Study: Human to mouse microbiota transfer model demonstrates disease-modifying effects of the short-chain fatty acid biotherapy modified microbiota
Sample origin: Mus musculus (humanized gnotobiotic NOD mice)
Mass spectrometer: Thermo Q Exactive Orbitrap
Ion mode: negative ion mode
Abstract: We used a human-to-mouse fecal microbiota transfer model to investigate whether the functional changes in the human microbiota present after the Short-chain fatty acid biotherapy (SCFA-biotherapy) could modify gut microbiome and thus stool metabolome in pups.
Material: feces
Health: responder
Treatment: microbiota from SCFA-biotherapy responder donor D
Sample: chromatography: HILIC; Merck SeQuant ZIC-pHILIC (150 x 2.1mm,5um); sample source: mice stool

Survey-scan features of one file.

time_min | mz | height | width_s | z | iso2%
5.02 | 637.3089 | 1.3e7 | 6 | 1 | -
5.02 | 275.1137 | 1.2e7 | 5 | - | -
5.02 | 530.2796 | 1.1e7 | 7 | 1 | -
5.02 | 210.1260 | 8.8e6 | 6 | 2 | -
5.02 | 150.0973 | 8.8e6 | 5 | - | -
5.02 | 273.1708 | 8.7e6 | 5 | - | -
5.02 | 301.2021 | 8.6e6 | 5 | - | -
5.02 | 273.1347 | 8.5e6 | 5 | 2 | -
5.02 | 194.0780 | 7.9e6 | 7 | 2 | -
5.02 | 242.1069 | 7.6e6 | 6 | 2 | -
5.02 | 341.1966 | 7.1e6 | 5 | - | -
5.02 | 427.2351 | 6.5e6 | 6 | 1 | -
5.02 | 267.1602 | 6.4e6 | 6 | - | -
5.02 | 203.1287 | 6.4e6 | 7 | - | -
5.02 | 547.2770 | 6.1e6 | 5 | 1 | -
5.02 | 271.1547 | 5.9e6 | 7 | - | -
5.02 | 195.0858 | 5.7e6 | 5 | 2 | -
5.02 | 211.1339 | 5.6e6 | 5 | - | -
5.02 | 204.0912 | 5.6e6 | 7 | 2 | -
5.02 | 330.2032 | 5.3e6 | 8 | 1 | -
5.02 | 349.1403 | 4.7e6 | 11 | - | -
5.02 | 389.1640 | 4.5e6 | 7 | - | -
5.02 | 385.2231 | 4.1e6 | 5 | - | -
5.02 | 347.2444 | 4.1e6 | 6 | - | -
5.02 | 298.1412 | 3.9e6 | 15 | - | -
5.02 | 409.1913 | 3.8e6 | 10 | 1 | -
5.02 | 315.1809 | 3.8e6 | 6 | - | -
5.02 | 540.2567 | 3.7e6 | 5 | - | -
5.02 | 528.2636 | 3.6e6 | 5 | - | -
5.02 | 326.1724 | 3.5e6 | 8 | - | -
5.02 | 257.1760 | 3.5e6 | 5 | - | -
5.02 | 281.1396 | 3.5e6 | 9 | - | -
5.02 | 554.2831 | 3.4e6 | 6 | - | -
5.04 | 296.6169 | 8.7e7 | 12 | 2 | -
5.04 | 227.1288 | 1.3e7 | 45 | 1 | -
5.04 | 229.1556 | 1.2e7 | 8 | 1 | 10
5.04 | 258.1549 | 9.7e6 | 5 | 2 | -
5.04 | 243.1142 | 8.6e6 | 15 | 2 | -
5.04 | 225.1134 | 8.5e6 | 7 | 1 | -
5.04 | 423.2748 | 7.0e6 | 8 | 1 | -
5.04 | 239.1290 | 5.0e6 | 9 | - | -
5.04 | 291.1093 | 4.7e6 | 6 | - | -
5.04 | 324.1568 | 4.6e6 | 8 | 1 | -
5.04 | 317.1967 | 4.1e6 | 6 | - | -
5.04 | 232.1139 | 3.9e6 | 5 | - | -
5.04 | 357.1912 | 3.8e6 | 7 | - | -
5.04 | 450.2239 | 3.6e6 | 6 | 1 | -
5.04 | 224.6087 | 3.6e6 | 6 | - | -
5.04 | 401.2170 | 3.4e6 | 6 | - | -
5.04 | 263.6285 | 3.4e6 | 5 | - | -
5.05 | 361.2231 | 1.4e7 | 9 | 1 | -
5.05 | 297.6162 | 1.0e7 | 13 | - | -
5.05 | 295.1298 | 9.2e6 | 14 | - | -
5.07 | 129.0556 | 5.0e6 | 29 | - | -
5.07 | 353.1720 | 4.5e6 | 14 | - | -
5.11 | 257.1387 | 5.8e6 | 22 | - | -
5.14 | 594.2405 | 6.5e6 | 14 | 1 | -
5.22 | 285.1705 | 5.0e7 | 22 | 1 | 2
5.22 | 251.0560 | 9.0e6 | 25 | - | -
5.22 | 114.0685 | 3.6e6 | 18 | - | -
5.24 | 236.0563 | 6.5e6 | 31 | - | -
5.28 | 229.1444 | 9.5e6 | 19 | - | -
5.30 | 182.0457 | 1.0e7 | 25 | 1 | -
5.90 | 251.0559 | 1.0e7 | 13 | 1 | -
5.92 | 182.0457 | 1.8e7 | 8 | 1 | -
5.92 | 129.0556 | 7.3e6 | 8 | 1 | -
5.93 | 239.0560 | 6.0e6 | 72 | 1 | -
5.95 | 112.9854 | 4.4e7 | 10 | 1 | -
6.07 | 269.0454 | 9.5e7 | 56 | 1 | 2
6.49 | 253.0503 | 5.0e7 | 44 | 1 | 2
6.54 | 269.0663 | 2.5e7 | 89 | 1 | 2
7.27 | 106.0409 | 4.5e6 | 4 | - | -
7.27 | 568.3020 | 3.5e6 | 27 | - | -
7.41 | 323.1243 | 4.3e6 | 22 | 2 | -
7.44 | 269.0454 | 5.4e7 | 17 | 1 | 2
7.48 | 305.1245 | 7.3e7 | 8 | 2 | -
7.48 | 306.1239 | 8.8e6 | 13 | 1 | -
7.48 | 257.1481 | 5.5e6 | 14 | 2 | -
7.50 | 235.1176 | 3.5e6 | 12 | - | -
7.52 | 179.0347 | 1.1e7 | 11 | - | -
7.53 | 451.3285 | 8.6e6 | 6 | - | -
7.53 | 513.3288 | 7.4e6 | 6 | 1 | -
7.53 | 487.3418 | 6.2e6 | 7 | - | -
7.55 | 295.6089 | 1.2e8 | 7 | 2 | -
7.55 | 253.0504 | 9.3e7 | 6 | 1 | -
7.55 | 250.1573 | 3.0e7 | 11 | 2 | -
7.55 | 501.3216 | 1.0e7 | 12 | 1 | -
7.55 | 225.1607 | 9.4e6 | 5 | - | -
7.55 | 196.0935 | 8.0e6 | 8 | - | -
7.55 | 592.2246 | 3.8e6 | 10 | - | -
7.55 | 739.4965 | 3.4e6 | 5 | 1 | -
7.56 | 296.6167 | 9.4e8 | 6 | 2 | -
7.56 | 232.0282 | 1.4e8 | 7 | 1 | 5
7.56 | 297.6162 | 1.2e8 | 6 | 2 | -
7.56 | 285.1705 | 9.1e7 | 7 | 1 | -
7.56 | 315.1236 | 7.4e7 | 7 | 1 | -
7.56 | 117.0556 | 7.1e7 | 7 | 1 | -
7.56 | 101.0606 | 4.7e7 | 7 | 1 | -
7.56 | 87.0448 | 3.9e7 | 4 | - | -
7.56 | 121.0293 | 3.3e7 | 8 | - | -
7.56 | 149.0276 | 3.2e7 | 8 | - | -
7.56 | 594.2403 | 2.9e7 | 9 | 1 | 17
7.56 | 282.0615 | 1.8e7 | 9 | 1 | -
7.56 | 103.0399 | 1.8e7 | 8 | - | -
7.56 | 319.0742 | 1.4e7 | 11 | 2 | -
7.56 | 272.0598 | 1.0e7 | 5 | - | -
7.56 | 288.0879 | 1.0e7 | 9 | - | -
7.56 | 172.1104 | 9.7e6 | 5 | - | -
7.56 | 256.1189 | 9.5e6 | 10 | - | -
7.56 | 304.0688 | 9.2e6 | 10 | 2 | -
7.56 | 258.1551 | 8.6e6 | 8 | - | -
7.56 | 311.1036 | 8.3e6 | 8 | - | -
7.56 | 273.0617 | 7.8e6 | 10 | - | -
7.56 | 236.0563 | 7.3e6 | 8 | - | -
7.56 | 225.0767 | 7.1e6 | 8 | - | -
7.56 | 204.0334 | 7.1e6 | 7 | - | -
7.56 | 210.0771 | 7.1e6 | 9 | - | -
7.56 | 194.0781 | 7.1e6 | 6 | - | -
7.56 | 347.1357 | 5.9e6 | 6 | - | -
7.56 | 188.0351 | 5.2e6 | 8 | - | -
7.56 | 189.0768 | 5.2e6 | 9 | - | -
7.56 | 161.0819 | 5.1e6 | 9 | - | -
7.56 | 294.6008 | 5.1e6 | 5 | 2 | -
7.56 | 238.0720 | 5.1e6 | 10 | - | -
7.56 | 393.0818 | 4.6e6 | 9 | - | -
7.56 | 235.0279 | 4.3e6 | 10 | - | -
7.56 | 257.1382 | 4.0e6 | 7 | - | -
7.56 | 355.1022 | 3.8e6 | 6 | - | -
7.56 | 609.1449 | 3.6e6 | 39 | - | -
7.56 | 280.0823 | 3.5e6 | 6 | - | -
7.56 | 260.1139 | 3.4e6 | 9 | - | -
7.58 | 269.0665 | 1.6e8 | 5 | 1 | -
7.58 | 227.1288 | 5.9e7 | 9 | 1 | -
7.58 | 438.2620 | 4.7e7 | 5 | 1 | -
7.58 | 243.1144 | 2.5e7 | 17 | 2 | -
7.58 | 452.2776 | 2.4e7 | 5 | 1 | -
7.58 | 310.0926 | 9.8e6 | 5 | - | -
7.58 | 517.3166 | 5.8e6 | 9 | 1 | -
7.58 | 116.0716 | 4.4e6 | 6 | - | -
7.58 | 221.0455 | 4.2e6 | 7 | - | -
7.58 | 231.0509 | 3.8e6 | 12 | - | -
7.58 | 213.0767 | 3.7e6 | 11 | - | -
7.59 | 125.0355 | 1.7e8 | 5 | 1 | 2
7.59 | 407.2797 | 1.0e8 | 5 | 1 | 5
7.59 | 514.2835 | 5.3e7 | 5 | 1 | 6
7.59 | 241.0827 | 5.2e7 | 5 | 1 | 6
7.59 | 329.1027 | 4.2e7 | 6 | 1 | -
7.59 | 121.0406 | 4.0e7 | 5 | - | -
7.59 | 239.0559 | 3.6e7 | 5 | 1 | -
7.59 | 303.1230 | 2.6e7 | 5 | 1 | -
7.59 | 343.2130 | 2.0e7 | 5 | 1 | -
7.59 | 113.0355 | 1.8e7 | 5 | - | -
7.59 | 424.2468 | 1.1e7 | 5 | - | -
7.59 | 530.2792 | 1.0e7 | 7 | 1 | -
7.59 | 345.2282 | 9.9e6 | 6 | - | -
7.59 | 238.1080 | 9.8e6 | 5 | - | -
7.59 | 417.6614 | 9.8e6 | 5 | 2 | -
7.59 | 268.0826 | 8.0e6 | 5 | - | -
7.59 | 423.2751 | 7.1e6 | 8 | 1 | -
7.59 | 391.2851 | 6.7e6 | 5 | - | -
7.59 | 178.0408 | 6.6e6 | 5 | - | -
7.59 | 229.1555 | 6.0e6 | 4 | - | -
7.59 | 252.0873 | 6.0e6 | 10 | - | -
7.59 | 293.1504 | 5.6e6 | 7 | - | -
7.59 | 317.1390 | 5.5e6 | 5 | 2 | -
7.59 | 234.0770 | 5.5e6 | 6 | - | -
7.59 | 308.1138 | 4.3e6 | 6 | - | -
7.59 | 405.2647 | 4.1e6 | 5 | - | -
7.59 | 304.6165 | 3.9e6 | 5 | - | -
7.59 | 180.0664 | 3.9e6 | 6 | - | -
7.59 | 248.0571 | 3.8e6 | 4 | - | -
7.59 | 339.1560 | 3.7e6 | 5 | - | -
7.59 | 316.6327 | 3.5e6 | 6 | - | -
7.59 | 312.1079 | 3.5e6 | 8 | - | -
7.59 | 91.0552 | 3.5e6 | 7 | - | -
7.59 | 300.1928 | 3.4e6 | 5 | - | -
7.61 | 283.1460 | 2.9e8 | 4 | 2 | -
7.61 | 567.2988 | 4.1e7 | 5 | 1 | 9
7.61 | 201.1242 | 2.7e7 | 8 | 1 | -
7.61 | 282.1381 | 2.3e7 | 6 | 2 | -
7.61 | 271.0824 | 2.3e7 | 10 | 1 | -
7.61 | 290.1359 | 2.2e7 | 5 | 2 | -
7.61 | 291.1437 | 2.1e7 | 5 | 2 | -
7.61 | 264.0874 | 1.5e7 | 8 | - | -
7.61 | 441.1460 | 1.4e7 | 5 | 1 | -
7.61 | 158.0821 | 1.2e7 | 5 | - | -
7.61 | 249.1494 | 1.1e7 | 5 | 2 | -
7.61 | 307.0706 | 9.0e6 | 8 | 1 | -
7.61 | 251.0561 | 8.6e6 | 7 | - | -
7.61 | 361.2228 | 8.5e6 | 8 | 1 | -
7.61 | 253.0704 | 8.3e6 | 9 | - | -
7.61 | 294.0979 | 7.8e6 | 8 | - | -
7.61 | 273.1345 | 7.7e6 | 5 | - | -
7.61 | 113.0243 | 7.6e6 | 5 | - | -
7.61 | 231.1347 | 7.1e6 | 14 | - | -
7.61 | 223.0612 | 6.3e6 | 9 | - | -
7.61 | 198.0767 | 6.2e6 | 8 | - | -
7.61 | 254.1029 | 6.2e6 | 6 | - | -
7.61 | 224.0928 | 6.1e6 | 8 | - | -
7.61 | 359.2073 | 6.1e6 | 7 | - | -
